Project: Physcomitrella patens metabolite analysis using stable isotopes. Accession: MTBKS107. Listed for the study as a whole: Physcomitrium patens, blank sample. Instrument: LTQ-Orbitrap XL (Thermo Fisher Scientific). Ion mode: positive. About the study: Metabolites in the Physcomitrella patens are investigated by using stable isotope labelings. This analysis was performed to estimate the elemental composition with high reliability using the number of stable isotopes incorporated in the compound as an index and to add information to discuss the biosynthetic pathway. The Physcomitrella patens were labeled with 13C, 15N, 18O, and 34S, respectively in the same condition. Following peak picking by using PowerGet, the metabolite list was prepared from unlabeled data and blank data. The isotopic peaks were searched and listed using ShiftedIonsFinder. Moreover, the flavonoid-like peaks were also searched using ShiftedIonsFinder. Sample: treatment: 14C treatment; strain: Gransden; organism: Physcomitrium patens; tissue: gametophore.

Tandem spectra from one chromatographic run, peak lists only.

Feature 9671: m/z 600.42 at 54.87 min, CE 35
582.48 100 | 581.38 39 | 564.36 20 | 508.31 97 | 507.30 52 | 391.44 11 | 378.33 10 | 377.35 10 | 222.17 8 | 221.12 27

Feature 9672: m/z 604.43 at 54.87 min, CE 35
586.38 100 | 585.42 58 | 568.48 22 | 567.39 15 | 512.33 50 | 511.41 56 | 510.48 36 | 509.59 15 | 223.22 17 | 222.16 16

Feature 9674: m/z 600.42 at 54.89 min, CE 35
585.52 58 | 584.43 78 | 583.42 90 | 582.46 57 | 511.37 27 | 510.37 70 | 509.41 100 | 508.48 78 | 222.20 33 | 221.16 32

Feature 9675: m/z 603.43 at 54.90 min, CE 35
585.45 100 | 584.39 79 | 567.43 24 | 566.36 17 | 511.45 59 | 510.36 76 | 509.37 38 | 393.39 13 | 223.22 16 | 222.14 23

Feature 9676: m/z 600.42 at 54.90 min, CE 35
583.41 100 | 582.41 56 | 565.42 18 | 564.41 13 | 509.41 64 | 508.53 75 | 507.36 12 | 392.29 13 | 222.33 20 | 221.34 21

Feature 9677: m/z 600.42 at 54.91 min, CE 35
582.48 100 | 581.40 39 | 564.42 16 | 563.58 12 | 508.47 77 | 507.54 65 | 441.57 10 | 377.30 9 | 222.19 11 | 221.14 28

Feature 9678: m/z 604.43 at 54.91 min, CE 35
586.45 100 | 585.45 83 | 568.52 24 | 512.39 53 | 511.39 83 | 510.32 43 | 509.31 15 | 224.20 14 | 223.17 19 | 222.17 18

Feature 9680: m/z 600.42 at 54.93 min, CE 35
585.42 51 | 584.41 65 | 583.45 69 | 582.47 36 | 511.42 28 | 510.34 76 | 509.39 100 | 508.34 45 | 222.15 37 | 221.18 24

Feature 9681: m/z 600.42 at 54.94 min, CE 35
583.39 84 | 582.52 41 | 565.45 22 | 509.44 100 | 508.39 50 | 507.56 17 | 393.27 12 | 365.29 10 | 222.15 16 | 221.16 22

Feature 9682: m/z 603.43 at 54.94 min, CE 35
585.42 100 | 584.37 72 | 567.49 20 | 511.35 74 | 510.42 83 | 509.60 52 | 508.48 14 | 223.19 16 | 222.17 23 | 221.06 16

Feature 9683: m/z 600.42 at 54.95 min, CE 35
582.39 69 | 581.62 18 | 564.42 19 | 508.33 100 | 507.42 33 | 442.36 8 | 392.31 10 | 365.35 8 | 222.22 13 | 221.08 24

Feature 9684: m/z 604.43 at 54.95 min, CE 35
586.42 100 | 585.38 63 | 568.53 19 | 512.37 58 | 511.44 83 | 510.57 62 | 509.42 16 | 224.21 13 | 223.29 16 | 222.33 17

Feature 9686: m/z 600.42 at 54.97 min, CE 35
585.45 46 | 584.36 66 | 583.44 65 | 582.54 64 | 511.40 24 | 510.35 82 | 509.41 100 | 508.53 93 | 222.19 34 | 221.23 30

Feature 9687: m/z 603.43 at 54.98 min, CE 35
585.39 100 | 584.38 82 | 567.55 21 | 566.39 17 | 511.37 63 | 510.37 100 | 509.37 49 | 508.21 11 | 223.21 16 | 222.16 19

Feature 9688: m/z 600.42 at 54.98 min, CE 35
583.40 83 | 582.37 38 | 565.54 17 | 509.31 100 | 508.40 68 | 507.43 16 | 392.30 11 | 378.24 11 | 222.25 16 | 221.11 17

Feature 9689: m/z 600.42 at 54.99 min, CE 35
582.52 69 | 581.60 35 | 564.32 17 | 508.39 100 | 507.43 37 | 506.78 9 | 442.45 10 | 378.29 9 | 222.11 9 | 221.13 26

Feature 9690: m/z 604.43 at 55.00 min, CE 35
586.47 100 | 585.54 64 | 568.52 21 | 512.42 76 | 511.41 96 | 510.39 44 | 509.77 23 | 394.34 12 | 223.23 19 | 222.11 16

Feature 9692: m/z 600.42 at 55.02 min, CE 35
585.38 32 | 584.43 40 | 583.46 51 | 582.42 41 | 511.43 21 | 510.39 68 | 509.40 100 | 508.46 79 | 507.58 20 | 222.14 26

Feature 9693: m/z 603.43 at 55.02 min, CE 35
585.39 100 | 584.40 64 | 567.49 14 | 566.47 11 | 511.43 79 | 510.37 99 | 509.39 41 | 508.33 10 | 223.23 13 | 222.14 17

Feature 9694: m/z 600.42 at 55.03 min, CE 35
583.49 83 | 582.40 40 | 565.49 11 | 509.37 100 | 508.36 63 | 507.50 13 | 392.31 8 | 378.26 9 | 222.23 13 | 221.16 15

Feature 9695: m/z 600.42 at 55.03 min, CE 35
582.52 52 | 581.48 24 | 564.45 12 | 508.38 100 | 507.38 38 | 442.37 7 | 377.31 6 | 365.31 8 | 222.24 7 | 221.24 19

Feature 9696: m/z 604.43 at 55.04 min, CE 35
586.43 100 | 585.41 61 | 568.41 16 | 512.45 74 | 511.40 93 | 510.38 49 | 509.46 15 | 445.41 9 | 223.20 12 | 222.19 17

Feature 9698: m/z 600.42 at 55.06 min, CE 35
585.41 27 | 584.43 32 | 583.55 47 | 582.55 29 | 511.45 20 | 510.37 69 | 509.32 100 | 508.30 37 | 222.18 15 | 221.23 15

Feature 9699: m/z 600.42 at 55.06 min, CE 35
583.40 85 | 582.39 45 | 565.47 14 | 509.36 100 | 508.37 80 | 507.35 16 | 443.33 9 | 365.34 9 | 222.13 15 | 221.19 15

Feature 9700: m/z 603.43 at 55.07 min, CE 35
585.45 93 | 584.41 86 | 567.40 19 | 566.38 12 | 511.48 74 | 510.41 100 | 509.56 68 | 508.55 13 | 223.15 15 | 222.19 18

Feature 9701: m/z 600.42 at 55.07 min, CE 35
582.45 62 | 581.37 29 | 564.52 9 | 508.39 100 | 507.27 57 | 442.38 7 | 377.18 8 | 365.26 7 | 364.37 7 | 221.27 17

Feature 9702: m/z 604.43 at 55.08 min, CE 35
586.50 94 | 585.41 75 | 568.50 20 | 567.44 12 | 512.40 65 | 511.36 100 | 510.49 66 | 509.56 23 | 223.15 18 | 222.20 12

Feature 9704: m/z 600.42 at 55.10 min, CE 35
585.45 36 | 584.45 45 | 583.39 55 | 582.39 34 | 511.41 30 | 510.35 90 | 509.37 100 | 508.53 74 | 507.55 19 | 222.17 24

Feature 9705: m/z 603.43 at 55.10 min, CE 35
585.43 98 | 584.39 68 | 567.36 15 | 566.32 13 | 511.47 77 | 510.39 100 | 509.49 51 | 508.62 12 | 223.23 13 | 222.19 17

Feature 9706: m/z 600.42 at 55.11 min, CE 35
583.43 77 | 582.36 40 | 565.45 11 | 509.33 100 | 508.38 78 | 507.57 21 | 442.34 9 | 378.24 7 | 222.18 15 | 221.21 19
